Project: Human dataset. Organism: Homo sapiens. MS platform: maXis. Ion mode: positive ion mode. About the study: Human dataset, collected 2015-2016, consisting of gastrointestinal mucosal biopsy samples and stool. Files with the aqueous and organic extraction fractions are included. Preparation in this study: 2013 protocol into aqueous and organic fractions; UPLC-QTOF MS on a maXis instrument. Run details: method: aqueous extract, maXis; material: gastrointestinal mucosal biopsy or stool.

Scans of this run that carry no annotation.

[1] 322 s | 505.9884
<mz>133.0896 102.0704 177.1181 124.0864 155.1042 146.0988 144.0795 159.1051 113.0617 93.0443</mz>
<rel>999 588 324 292 271 212 119 108 104 83</rel>

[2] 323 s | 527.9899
<mz>133.0892 177.1162 102.0696 144.0796 124.0830 146.0975 166.0965 221.1449 168.1104 525.3001</mz>
<rel>999 563 299 296 285 146 143 114 112 102</rel>

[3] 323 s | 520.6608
<mz>133.0891 102.0703 177.1169 124.0838 155.1022 146.0965 111.0757 115.0794 144.0792 134.0929</mz>
<rel>999 593 408 338 238 148 113 66 63 63</rel>

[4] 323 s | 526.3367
<mz>133.0900 177.1168 102.0704 146.0981 144.0812 124.0827 221.1441 166.0943 155.1025 437.2498</mz>
<rel>999 644 516 331 240 237 194 190 154 122</rel>

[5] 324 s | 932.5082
<mz>136.0798 129.1063 465.1432 120.0837 305.1085 104.0559 166.0917 292.0892 431.1556 110.0742</mz>
<rel>999 721 682 547 524 454 397 369 348 311</rel>

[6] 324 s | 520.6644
<mz>133.0903 102.0705 177.1174 124.0841 144.0787 146.0961 134.0945 155.1049 117.0953 113.0659</mz>
<rel>999 548 428 297 193 159 152 146 133 130</rel>

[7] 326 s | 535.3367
<mz>133.0892 102.0703 177.1156 124.0837 155.1014 146.0975 134.0935 221.1427 131.0747 111.0738</mz>
<rel>999 601 433 306 178 152 102 91 87 79</rel>

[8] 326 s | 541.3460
<mz>133.0896 177.1168 144.0793 124.0837 102.0707 166.0926 190.1235 146.0970 131.0753 481.2725</mz>
<rel>999 842 378 364 321 302 243 241 239 206</rel>

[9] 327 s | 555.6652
<mz>133.0891 177.1171 124.0836 144.0806 102.0693 146.0976 166.0935 221.1444 155.1028 178.1223</mz>
<rel>999 621 381 308 250 177 145 113 107 97</rel>

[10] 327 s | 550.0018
<mz>133.0866 177.1131 102.0679 124.0815 155.0988 146.0947 221.1404 175.0993 134.0901 111.0735</mz>
<rel>999 591 565 337 174 158 96 92 74 73</rel>

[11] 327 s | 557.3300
<mz>133.0871 177.1130 102.0673 124.0817 146.0945 144.0765 221.1380 155.1015 166.0911 393.2134</mz>
<rel>999 619 272 249 200 191 154 145 104 102</rel>

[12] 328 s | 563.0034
<mz>133.0859 177.1124 144.0774 166.0914 102.0680 221.1381 188.1054 124.0820 146.0936 131.0604</mz>
<rel>999 655 474 237 204 181 170 159 145 140</rel>

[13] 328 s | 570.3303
<mz>133.0861 177.1135 144.0775 166.0905 221.1378 124.0816 188.1027 155.0996 102.0678 174.0721</mz>
<rel>999 792 602 414 268 254 254 235 180 177</rel>

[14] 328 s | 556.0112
<mz>133.0860 177.1131 102.0674 144.0781 124.0802 146.0961 166.0932 190.1251 155.1025 188.1047</mz>
<rel>999 422 389 370 319 182 159 141 130 120</rel>

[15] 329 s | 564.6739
<mz>133.0856 177.1123 102.0670 124.0803 146.0943 155.0996 144.0776 134.0890 221.1387 175.0960</mz>
<rel>999 425 414 244 168 153 104 102 77 75</rel>

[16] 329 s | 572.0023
<mz>133.0860 177.1118 102.0673 144.0773 221.1386 124.0813 146.0935 166.0909 155.1001 168.1071</mz>
<rel>999 566 336 282 222 215 206 193 151 112</rel>

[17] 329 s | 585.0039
<mz>144.0765 133.0857 177.1112 166.0903 188.1029 240.1142 196.0857 160.0432 232.1294 221.1378</mz>
<rel>999 800 692 494 382 246 233 217 205 204</rel>

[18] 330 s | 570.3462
<mz>133.0857 177.1128 124.0805 144.0767 102.0664 146.0933 155.0993 221.1394 481.2618 393.2004</mz>
<rel>999 656 491 323 267 217 193 189 172 109</rel>

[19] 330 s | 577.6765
<mz>133.0856 177.1122 144.0753 124.0795 221.1376 102.0673 188.1033 146.0941 155.0982 166.0885</mz>
<rel>999 607 310 288 242 224 173 169 151 143</rel>

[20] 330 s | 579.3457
<mz>133.0857 177.1119 102.0664 124.0815 146.0934 155.0993 144.0755 134.0878 131.0709 221.1397</mz>
<rel>999 423 419 281 276 153 135 106 91 59</rel>

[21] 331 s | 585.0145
<mz>133.0863 177.1120 124.0801 102.0665 144.0760 146.0934 166.0884 221.1371 155.0992 393.2041</mz>
<rel>999 639 355 329 322 321 208 176 132 128</rel>

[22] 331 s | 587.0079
<mz>133.0852 177.1116 102.0670 144.0760 146.0945 124.0799 166.0889 168.1077 155.0991 221.1386</mz>
<rel>999 628 438 383 382 306 180 175 156 151</rel>

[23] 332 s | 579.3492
<mz>133.0850 102.0671 124.0809 146.0936 177.1131 155.0976 111.0748 175.1014 144.0759 131.0684</mz>
<rel>999 498 230 228 212 158 87 76 65 63</rel>

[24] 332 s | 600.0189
<mz>133.0855 177.1125 144.0766 124.0786 102.0682 221.1358 146.0927 155.0972 166.0887 188.1039</mz>
<rel>999 806 435 345 314 251 250 189 168 157</rel>

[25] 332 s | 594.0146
<mz>133.0852 124.0799 177.1114 102.0665 146.0937 221.1390 155.0995 144.0764 117.0893 166.0892</mz>
<rel>999 352 338 335 214 187 153 111 90 69</rel>

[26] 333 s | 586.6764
<mz>177.1101 133.0857 124.0801 102.0654 166.0883 199.0938 144.0769 111.0737 168.1059 146.0920</mz>
<rel>999 813 719 513 460 258 242 230 229 206</rel>

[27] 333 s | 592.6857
<mz>133.0854 102.0671 124.0788 177.1128 146.0922 155.0982 166.0890 117.0920 199.1295 221.1370</mz>
<rel>999 441 282 244 192 171 87 74 72 54</rel>

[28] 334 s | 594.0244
<mz>133.0860 102.0670 124.0808 177.1106 146.0939 111.0743 166.0853 144.0740 117.0905 155.0986</mz>
<rel>999 433 400 350 188 136 135 130 114 103</rel>

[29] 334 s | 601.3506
<mz>133.0853 102.0667 177.1123 144.0779 393.2143 146.0943 168.1034 599.3271 599.6630 131.0723</mz>
<rel>999 878 578 332 310 274 252 209 194 193</rel>

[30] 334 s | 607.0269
<mz>133.0855 177.1114 102.0673 124.0807 146.0934 155.0993 144.0783 221.1379 175.0979 111.0713</mz>
<rel>999 710 485 443 429 291 157 131 127 113</rel>

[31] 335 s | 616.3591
<mz>133.0848 177.1101 144.0774 166.0894 124.0806 102.0662 221.1376 558.0167 188.1048 525.2808</mz>
<rel>999 539 390 251 230 184 150 138 138 135</rel>

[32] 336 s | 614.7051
<mz>133.0858 177.1112 144.0768 221.1380 146.0947 124.0789 166.0843 145.0759 102.0669 155.0981</mz>
<rel>999 487 246 179 174 153 130 112 102 101</rel>

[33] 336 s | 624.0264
<mz>622.0272 540.0053 477.9877 558.0129</mz>
<rel>999 132 64 49</rel>

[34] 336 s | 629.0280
<mz>133.0851 177.1115 102.0671 144.0765 146.0914 166.0869 124.0806 221.1381 188.1014 175.0940</mz>
<rel>999 634 322 317 314 305 207 192 183 108</rel>

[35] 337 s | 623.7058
<mz>622.0250 540.0013 477.9848 558.0117</mz>
<rel>999 140 62 52</rel>

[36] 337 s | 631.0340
<mz>133.0840 177.1106 144.0765 102.0645 221.1396 124.0804 166.0886 168.1053 131.0715 393.2114</mz>
<rel>999 631 356 255 230 220 212 205 196 155</rel>

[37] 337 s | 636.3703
<mz>133.0837 177.1098 144.0763 102.0664 155.0982 146.0932 221.1369 166.0883 124.0790 188.1013</mz>
<rel>999 663 293 232 226 177 169 167 132 124</rel>

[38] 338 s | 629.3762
<mz>133.0846 177.1103 124.0772 166.0848 146.0934 102.0655 221.1355 144.0745 155.0987 199.0979</mz>
<rel>999 693 511 351 326 255 245 236 223 187</rel>

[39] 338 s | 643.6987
<mz>133.0846 177.1101 144.0756 102.0650 221.1362 155.0976 166.0898 146.0936 124.0813 188.1021</mz>
<rel>999 497 342 324 319 301 247 237 208 181</rel>

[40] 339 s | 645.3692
<mz>133.0853 177.1098 124.0795 102.0656 166.0879 144.0771 265.1644 178.1135 146.0919 190.1161</mz>
<rel>999 616 397 359 332 325 314 266 251 208</rel>

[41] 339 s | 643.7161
<mz>133.0831 144.0747 602.0120 177.1089 146.0920 124.0772 166.0867 210.1122 102.0647 232.1277</mz>
<rel>999 769 493 491 462 323 305 305 275 224</rel>

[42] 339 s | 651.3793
<mz>133.0841 177.1091 102.0659 155.0963 124.0803 131.0678 144.0745 283.1722 168.1049 166.0845</mz>
<rel>999 800 647 365 310 305 202 187 179 174</rel>

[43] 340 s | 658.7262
<mz>177.1094 133.0845 102.0669 146.0940 124.0773 144.0749 166.0887 168.1021 188.1062 155.0973</mz>
<rel>999 901 626 377 332 251 240 238 233 232</rel>

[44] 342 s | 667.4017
<mz>133.0852 177.1102 102.0668 155.0995 120.0791 221.1432 129.1015 144.0732 146.0935 131.0609</mz>
<rel>999 858 773 534 401 401 323 310 301 231</rel>

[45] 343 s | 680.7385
<mz>133.0846 177.1127 124.0781 102.0670 146.0906 166.0887 199.1244 120.0787 110.0713 144.0777</mz>
<rel>999 804 462 400 380 336 297 293 287 275</rel>

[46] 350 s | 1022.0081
<mz>484.2018 201.0869 413.1664 330.1292 183.0760 431.1774 213.0896 589.2512 502.2112 302.1325</mz>
<rel>999 880 872 773 549 505 337 314 294 293</rel>

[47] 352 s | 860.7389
<mz>120.0800 136.0767 129.1020 166.0878 465.1244 305.0995 110.0708 167.0815 104.0521 185.0926</mz>
<rel>999 851 656 639 630 500 443 436 429 421</rel>

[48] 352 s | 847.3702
<mz>217.1353 136.0751 129.1016 172.1153 297.1930 227.1042 155.0779 166.0871 226.1180 618.3130</mz>
<rel>999 800 734 612 420 388 383 353 349 318</rel>

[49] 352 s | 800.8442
<mz>136.0750 120.0798 129.1005 166.0845 110.0693 104.0517 157.0993 199.1055 226.1145 305.1012</mz>
<rel>999 482 454 428 350 316 290 224 224 224</rel>

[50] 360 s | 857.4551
<mz>129.1018 136.0752 120.0810 110.0715 197.1272 237.1349 344.1853 166.0627 238.1153 465.1259</mz>
<rel>999 944 789 776 475 409 362 357 354 354</rel>

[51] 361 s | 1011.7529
<mz>217.1362 245.1316 116.0732 129.1002 110.0672 172.1144 169.1308 376.1661 356.1391 169.0901</mz>
<rel>999 828 393 333 296 263 245 222 203 183</rel>

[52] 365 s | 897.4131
<mz>120.0798 129.1015 295.1430 181.0972 148.0623 313.1550 201.1242 447.2153 110.0699 410.1623</mz>
<rel>999 757 342 290 283 240 225 222 215 211</rel>

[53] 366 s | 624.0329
<mz>622.0291 540.0056 477.9901 558.0153</mz>
<rel>999 131 72 45</rel>

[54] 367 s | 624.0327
<mz>622.0290 540.0052 477.9896 558.0151</mz>
<rel>999 128 61 46</rel>

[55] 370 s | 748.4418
<mz>120.0798 129.1019 136.0755 110.0709 130.1062 166.0860 187.0934 143.1152 240.1334 602.0151</mz>
<rel>999 635 622 385 228 227 225 205 201 192</rel>

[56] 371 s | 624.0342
<mz>622.0297 540.0056 477.9886 558.0157</mz>
<rel>999 118 59 41</rel>

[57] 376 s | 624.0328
<mz>622.0291 540.0061 477.9889 558.0164</mz>
<rel>999 134 46 41</rel>

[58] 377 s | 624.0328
<mz>622.0293 540.0054 477.9885 558.0137 475.9924</mz>
<rel>999 140 61 51 48</rel>

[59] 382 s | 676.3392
<mz>245.0945 188.0714 104.0514 129.1003 344.1651 217.0801 159.0944 364.1474 146.0614 120.0804</mz>
<rel>999 939 654 650 538 527 519 459 370 337</rel>

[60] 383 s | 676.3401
<mz>245.0948 120.0798 129.1025 188.0682 203.1203 657.3631 344.1640 533.2928 226.1514 174.0727</mz>
<rel>999 435 399 392 313 301 296 289 287 277</rel>

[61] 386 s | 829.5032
<mz>120.0813 129.1020 233.1629 187.1099 243.1399 197.1265 235.1068 215.1037 110.0682 356.2318</mz>
<rel>999 500 183 156 146 139 133 133 131 126</rel>

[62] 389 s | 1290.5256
<mz>129.0990 356.2300 228.1690 201.1257 695.3943 357.1764 261.1604 374.2441 622.0146 231.1702</mz>
<rel>999 385 341 328 320 305 301 297 290 289</rel>

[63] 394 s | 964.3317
<mz>129.1019 120.0800 187.1069 215.1035 231.1699 228.1711 136.0763 185.0540 233.1656 356.2328</mz>
<rel>999 762 613 360 310 289 279 276 276 267</rel>

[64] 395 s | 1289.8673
<mz>129.1018 120.0800 228.1713 187.1055 215.1051 244.0943 261.1622 356.2305 231.1703 285.1591</mz>
<rel>999 633 479 430 379 310 299 278 260 251</rel>

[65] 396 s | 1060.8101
<mz>129.1020 120.0803 243.1353 215.1033 233.1651 356.2253 326.1366 136.0777 228.1679 244.0922</mz>
<rel>999 602 466 455 411 348 307 305 262 259</rel>

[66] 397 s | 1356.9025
<mz>284.1256 136.0754 120.0821 657.0950 628.5446 189.1248 185.1659 302.2129 231.1012 731.1415</mz>
<rel>999 689 468 450 446 435 392 392 381 361</rel>

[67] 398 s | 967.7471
<mz>129.1010 187.1079 120.0805 215.1022 233.1637 356.2313 228.1709 231.1691 243.1310 232.0693</mz>
<rel>999 850 699 320 263 253 242 239 238 236</rel>

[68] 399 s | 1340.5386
<mz>120.0806 284.1191 136.0749 622.0132 219.1134 656.5703 129.1031 200.1048 185.1269 631.5802</mz>
<rel>999 831 677 524 467 464 417 399 396 396</rel>

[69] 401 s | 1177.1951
<mz>129.1015 120.0805 716.4471 1047.1025 143.1172 823.5057 824.5197 996.5686 1047.6012 189.1245</mz>
<rel>999 699 293 288 284 284 284 269 250 233</rel>

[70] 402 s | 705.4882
<mz>120.0796 129.1026 136.0748 110.0703 102.0557 227.1048 199.1063 207.1132 159.0888 216.0987</mz>
<rel>999 985 581 199 197 184 167 158 152 142</rel>

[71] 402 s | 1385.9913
<mz>120.0807 284.1233 136.0755 129.1022 874.7860 143.1179 287.1364 656.5876 132.1031 628.7479</mz>
<rel>999 810 613 537 484 482 473 432 421 416</rel>

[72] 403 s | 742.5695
<mz>120.0809 129.1015 110.0700 159.0913 136.0755 213.0856 215.1413 173.1290 187.1421 240.1344</mz>
<rel>999 950 397 320 313 308 278 274 270 267</rel>

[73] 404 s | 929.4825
<mz>129.1024 159.0925 136.0759 110.0711 120.0799 169.1310 183.1483 130.0635 272.1241 288.1374</mz>
<rel>999 752 669 659 581 434 364 335 294 280</rel>

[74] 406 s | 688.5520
<mz>110.0709 129.1013 120.0805 209.1034 136.0768 185.1643 157.1330 169.0973 298.1421 238.1211</mz>
<rel>999 937 778 386 320 298 257 245 232 194</rel>

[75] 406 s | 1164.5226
<mz>120.0793 129.1021 110.0710 191.1235 283.1360 228.1660 649.3393 136.0764 209.1051 213.1590</mz>
<rel>999 952 914 726 663 630 559 518 493 451</rel>

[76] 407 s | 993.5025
<mz>129.1018 120.0824 136.0750 130.0633 159.0905 812.7777 399.1833 197.1283 237.1267 110.0705</mz>
<rel>999 640 569 439 439 382 375 354 306 304</rel>

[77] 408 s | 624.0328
<mz>622.0298 540.0054 477.9893 558.0156</mz>
<rel>999 129 56 49</rel>

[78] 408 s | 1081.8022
<mz>120.0798 110.0711 129.1021 185.1669 213.1575 824.0118 997.5696 227.0946 277.1165 716.4344</mz>
<rel>999 864 832 486 420 410 355 339 289 282</rel>

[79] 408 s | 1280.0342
<mz>120.0805 110.0696 136.0746 129.1031 284.1256 731.1331 685.1115 112.0509 656.5855 913.1217</mz>
<rel>999 799 690 600 596 548 543 451 443 406</rel>

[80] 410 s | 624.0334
<mz>622.0300 540.0062 477.9884 558.0153</mz>
<rel>999 122 58 44</rel>

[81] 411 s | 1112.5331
<mz>357.1350 120.0782 244.0875 129.0982 246.1013 229.0767 136.0737 231.0920 470.2129 101.0682</mz>
<rel>999 901 785 656 651 495 394 336 328 258</rel>

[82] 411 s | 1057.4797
<mz>120.0779 129.0980 110.0672 344.1488 159.0872 237.1295 245.0875 350.2163 520.1752 187.1025</mz>
<rel>999 914 773 700 672 667 650 594 476 474</rel>

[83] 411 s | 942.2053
<mz>120.0777 129.0993 110.0673 259.1002 242.1466 159.0748 716.4341 216.0958 356.1380 173.1234</mz>
<rel>999 932 470 388 378 356 296 294 276 255</rel>

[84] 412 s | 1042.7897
<mz>120.0785 229.0760 244.0883 199.1050 357.1315 470.2077 227.1012 246.1005 197.1231 204.0821</mz>
<rel>999 505 447 420 388 384 372 371 311 261</rel>

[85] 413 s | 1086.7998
<mz>129.0982 120.0797 110.0666 201.1200 130.0983 216.0951 716.9369 181.0578 187.0638 889.5202</mz>
<rel>999 577 491 452 406 374 368 362 354 352</rel>

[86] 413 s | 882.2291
<mz>120.0778 129.0996 110.0681 216.0930 173.1261 136.0730 201.1188 213.0843 237.1319 259.1000</mz>
<rel>999 722 645 387 321 316 303 271 260 260</rel>

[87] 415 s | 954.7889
<mz>230.1145 159.0917 136.0751 248.1235 231.1002 120.0813 245.0941 344.1612 173.1283 104.0523</mz>
<rel>999 911 729 679 637 544 508 492 313 306</rel>

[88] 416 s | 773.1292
<mz>120.0799 129.1024 159.0920 110.0711 245.0937 104.0526 136.0766 102.0545 241.0786 317.1678</mz>
<rel>999 877 708 584 513 435 357 330 309 286</rel>

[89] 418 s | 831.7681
<mz>129.1024 120.0797 136.0732 215.1377 356.1418 110.0682 187.1072 201.1182 102.0517 213.0841</mz>
<rel>999 952 344 316 285 265 265 261 250 235</rel>

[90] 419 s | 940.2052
<mz>120.0799 129.1018 110.0708 216.0998 716.4504 171.1097 277.1186 231.0979 159.0912 136.0735</mz>
<rel>999 599 272 233 205 196 195 190 188 186</rel>

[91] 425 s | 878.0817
<mz>120.0805 129.1019 110.0720 159.0895 217.0854 136.0748 186.1237 169.1361 130.1061 141.0670</mz>
<rel>999 773 670 541 396 362 346 329 320 317</rel>

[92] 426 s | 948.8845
<mz>129.1018 159.0930 120.0800 136.0777 243.1344 227.1018 186.1281 258.1239 160.0955 213.0920</mz>
<rel>999 854 536 436 272 268 251 245 233 218</rel>

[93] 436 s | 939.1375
<mz>120.0798 129.1033 136.0755 173.1304 317.1734 159.0896 102.0511 167.0723 240.1351 277.1126</mz>
<rel>999 514 401 372 305 238 215 213 207 206</rel>

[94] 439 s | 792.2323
<mz>120.0794 129.1022 132.0839 285.1558 195.1095 243.1449 186.1236 226.1226 217.0849 159.0930</mz>
<rel>999 937 404 365 334 327 325 303 298 294</rel>

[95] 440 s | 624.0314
<mz>622.0292 540.0055 477.9866 558.0165</mz>
<rel>999 128 57 49</rel>

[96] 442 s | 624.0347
<mz>622.0298 540.0051 477.9888 558.0179 475.9942</mz>
<rel>999 162 56 52 42</rel>

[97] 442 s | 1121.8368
<mz>136.0768 129.1006 204.1364 183.1502 120.0805 315.1299 242.1480 428.2179 326.1729 794.4164</mz>
<rel>999 640 521 517 509 507 501 451 450 390</rel>

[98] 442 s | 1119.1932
<mz>326.1713 136.0771 454.2332 120.0813 204.1384 315.1258 1091.6088 157.1311 221.1200 908.4906</mz>
<rel>999 898 687 662 644 566 525 458 458 440</rel>

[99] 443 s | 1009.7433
<mz>120.0804 136.0744 326.1679 129.1020 794.3989 183.1487 314.1147 315.1319 204.1347 240.1370</mz>
<rel>999 497 458 436 387 305 297 283 270 241</rel>

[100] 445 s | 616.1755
<mz>616.1738 557.1617 558.1656 555.1573 614.1715 540.0109 393.9791 469.2566 478.0010 122.1151</mz>
<rel>999 443 270 161 111 96 84 81 79 65</rel>
